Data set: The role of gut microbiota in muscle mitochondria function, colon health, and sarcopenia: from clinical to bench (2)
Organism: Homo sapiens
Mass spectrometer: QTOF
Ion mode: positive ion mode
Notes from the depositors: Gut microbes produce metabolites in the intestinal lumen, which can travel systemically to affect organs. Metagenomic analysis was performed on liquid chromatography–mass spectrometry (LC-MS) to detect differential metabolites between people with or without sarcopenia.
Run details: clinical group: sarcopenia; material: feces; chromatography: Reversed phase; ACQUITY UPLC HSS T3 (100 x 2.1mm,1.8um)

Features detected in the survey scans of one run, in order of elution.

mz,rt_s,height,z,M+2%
316.227,528,5.5e2,-,-
599.302,528,3.3e2,-,-
694.138,528,2.7e2,-,-
438.134,529,1.1e3,-,-
303.267,529,5.6e2,-,-
480.307,529,3.8e2,-,-
600.415,529,2.9e2,-,-
256.964,529,6.0e2,-,-
651.342,530,8.5e2,1,-
625.325,530,4.3e2,-,-
524.298,530,2.7e2,-,-
398.243,531,7.6e2,-,-
378.146,531,7.4e2,-,-
685.380,531,5.5e2,-,-
161.059,531,4.8e2,-,-
438.157,531,4.2e2,-,-
440.254,531,3.5e2,-,-
179.130,531,1.4e3,-,-
131.049,531,1.1e3,-,-
103.054,531,7.9e2,-,-
112.075,531,5.6e2,-,-
332.331,531,3.0e2,-,-
388.200,532,5.5e2,-,-
673.322,532,3.6e2,-,-
385.226,532,1.7e3,-,-
269.247,532,1.4e3,-,-
467.229,532,3.6e2,-,-
417.261,533,1.4e3,-,-
233.227,533,3.1e2,-,-
409.256,533,8.8e2,-,-
501.354,533,7.1e2,-,-
201.055,533,3.7e2,-,-
600.415,533,3.3e2,-,-
459.346,533,3.2e2,-,-
351.214,533,2.7e2,-,-
338.174,533,2.3e2,-,-
501.274,534,1.1e3,-,-
369.263,534,7.6e2,-,-
601.253,534,4.3e2,-,-
308.124,534,2.8e2,-,-
443.351,534,7.3e2,-,-
262.981,534,4.4e2,-,-
321.240,534,3.7e2,-,-
333.203,534,3.4e2,-,-
335.219,534,3.0e2,-,-
205.143,535,6.1e2,-,-
330.206,535,6.1e2,-,-
330.337,535,5.1e2,-,-
441.335,535,2.9e2,-,-
316.191,535,1.1e3,-,-
163.133,535,4.6e2,-,-
80.948,536,4.5e2,-,-
87.044,536,1.7e3,-,-
377.266,536,1.2e3,-,-
515.333,536,6.6e2,-,-
228.129,536,5.8e2,-,-
319.263,536,5.4e2,-,-
425.341,536,4.6e2,-,-
314.268,536,3.8e2,-,-
279.232,537,8.7e2,-,-
314.174,537,6.1e2,-,-
605.261,537,5.0e2,-,-
457.332,537,3.6e2,-,-
609.295,537,1.8e3,1,-
631.276,537,5.9e2,-,-
281.248,537,4.5e2,-,-
223.169,537,3.9e2,-,-
229.141,537,3.1e2,-,-
315.232,538,1.0e3,-,-
593.261,538,7.8e2,-,-
375.251,538,3.6e2,-,-
571.279,538,1.8e3,-,-
486.190,538,4.1e2,-,-
526.430,539,3.0e2,-,-
502.289,539,1.0e3,1,-
338.174,539,3.6e2,-,-
512.206,540,6.9e2,-,-
192.102,540,4.3e2,-,-
1015.560,540,3.1e2,-,-
635.250,540,6.0e2,-,-
655.348,540,4.1e2,-,-
382.332,540,9.1e2,-,-
404.313,540,6.5e2,-,-
393.261,540,3.3e2,-,-
367.284,541,7.9e2,-,-
389.266,541,5.7e2,-,-
460.279,542,7.7e2,-,-
319.263,542,4.9e2,-,-
238.216,542,3.4e2,-,-
645.291,542,3.0e2,-,-
283.242,542,6.0e2,-,-
472.342,542,4.6e2,-,-
623.235,543,1.4e3,1,-
435.251,543,1.1e3,-,-
361.273,543,7.2e2,-,-
427.356,543,4.6e2,-,-
452.322,543,3.5e2,-,-
258.183,543,9.5e2,-,-
468.308,544,4.2e2,-,-
653.357,544,3.2e2,-,-
400.259,544,7.7e2,-,-
522.355,544,7.0e2,-,-
442.269,544,3.8e2,-,-
135.044,545,1.0e3,-,-
380.162,545,1.3e3,-,-
960.473,545,5.6e2,-,-
440.173,545,5.2e2,-,-
86.096,545,4.5e2,-,-
689.412,545,4.5e2,-,-
446.190,545,3.6e2,-,-
404.313,546,3.9e2,-,-
382.331,547,5.1e2,-,-
609.235,547,1.0e3,1,-
629.333,548,3.7e2,-,-
433.255,548,1.1e3,-,-
262.981,548,3.0e2,-,-
163.133,550,4.7e2,-,-
256.964,550,3.6e2,-,-
435.269,550,5.1e2,-,-
301.253,550,4.8e2,-,-
142.976,550,4.0e2,-,-
373.273,550,3.5e2,-,-
379.283,551,1.4e3,-,-
316.191,551,5.8e2,-,-
340.190,551,5.0e2,-,-
415.245,552,1.3e3,-,-
315.232,552,5.7e2,-,-
333.203,552,3.0e2,-,-
321.239,552,3.0e2,-,-
207.158,553,2.6e2,-,-
585.294,553,1.5e3,1,-
609.294,553,7.2e2,-,-
313.163,553,6.3e2,-,-
583.279,553,5.3e2,-,-
452.321,553,3.4e2,-,-
358.368,554,1.2e3,-,-
319.224,554,1.0e3,-,-
297.242,554,8.1e2,-,-
287.147,554,5.5e2,-,-
314.174,554,2.9e2,-,-
383.279,555,9.5e2,-,-
279.232,555,9.1e2,-,-
423.271,555,7.0e2,-,-
330.337,555,4.9e2,-,-
529.889,555,4.8e2,-,-
295.226,555,4.4e2,-,-
468.307,555,4.3e2,-,-
337.235,555,4.1e2,-,-
334.274,555,3.4e2,-,-
335.219,555,3.0e2,-,-
397.292,555,5.0e2,-,-
499.339,555,3.9e2,-,-
421.292,555,3.2e2,-,-
515.333,555,2.6e2,-,-
517.344,556,6.0e2,-,-
512.206,556,5.6e2,-,-
461.361,556,5.3e2,-,-
635.253,556,5.2e2,-,-
503.333,556,4.3e2,-,-
314.268,556,3.6e2,-,-
789.561,556,9.7e2,1,-
359.294,556,7.5e2,-,-
631.276,556,5.1e2,-,-
166.086,556,5.1e2,-,-
165.090,556,3.6e2,-,-
334.141,556,3.3e2,-,-
570.457,556,2.4e2,-,-
441.335,557,5.0e2,-,-
646.295,557,3.6e2,-,-
425.341,557,1.4e3,1,-
378.203,557,7.9e2,-,-
226.180,557,5.6e2,-,-
281.247,557,4.0e2,-,-
611.250,557,3.9e2,-,-
482.404,557,2.5e2,-,-
570.915,557,2.4e2,-,-
445.331,558,3.3e2,-,-
464.313,558,1.6e3,1,-
205.143,558,7.2e2,-,-
486.296,558,5.3e2,-,-
377.267,559,4.9e2,-,-
433.235,559,4.5e2,-,-
87.044,559,1.7e3,-,-
142.977,559,2.8e2,-,-
228.129,560,5.0e2,-,-
583.279,560,7.6e2,-,-
342.278,560,5.5e2,-,-
80.948,561,3.3e2,-,-
532.336,561,8.0e2,-,-
158.964,562,4.1e2,-,-
421.292,563,3.0e2,-,-
229.141,563,2.9e2,-,-
295.263,564,5.0e2,-,-
313.273,564,3.6e2,-,-
966.522,564,3.1e2,-,-
402.275,565,9.0e2,1,-
693.444,565,8.8e2,1,-
448.206,565,5.5e2,-,-
86.096,565,8.7e2,-,-
442.189,565,5.7e2,-,-
